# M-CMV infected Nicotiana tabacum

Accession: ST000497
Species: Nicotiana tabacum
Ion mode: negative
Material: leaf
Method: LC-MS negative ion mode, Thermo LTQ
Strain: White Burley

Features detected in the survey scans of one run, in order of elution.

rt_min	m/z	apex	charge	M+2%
2.93	234.1	4.8e3	-	-
2.93	618.2	4.6e3	1	-
2.93	293.2	4.3e3	-	-
2.93	622.3	3.3e3	1	28
2.93	462.3	3.0e3	-	-
2.93	611.3	2.6e3	-	-
2.93	373.2	2.4e3	-	-
2.93	638.2	2.4e3	1	-
2.93	385.2	2.0e3	-	-
2.93	491.3	1.9e3	-	-
2.93	160.3	1.9e3	-	-
2.93	536.4	1.3e3	-	-
2.93	273.0	1.2e3	-	-
2.93	841.4	1.2e3	-	-
2.93	300.0	1.1e3	-	-
2.93	298.2	1.0e3	-	-
2.94	820.7	4.4e3	1	-
2.94	284.1	4.2e3	-	-
2.94	236.1	3.7e3	-	-
2.94	347.3	2.4e3	1	-
2.94	216.2	2.3e3	-	-
2.94	343.3	1.8e3	-	-
2.94	464.3	1.4e3	-	-
2.94	259.2	1.4e3	-	-
2.94	361.4	1.3e3	-	-
2.94	887.5	1.3e3	-	-
2.94	272.1	1.2e3	-	-
2.94	319.3	1.2e3	-	-
2.94	534.4	1.2e3	-	-
2.94	517.6	1.2e3	-	-
2.95	533.3	2.1e3	-	-
2.95	312.8	2.1e3	-	-
2.95	667.2	2.0e3	-	-
2.95	732.3	1.8e3	1	-
2.95	322.3	1.8e3	-	-
2.95	315.2	1.0e3	-	-
2.95	323.3	9.5e2	-	-
2.96	549.3	1.7e3	-	-
2.96	215.2	1.5e3	-	-
2.96	594.3	9.1e2	-	-
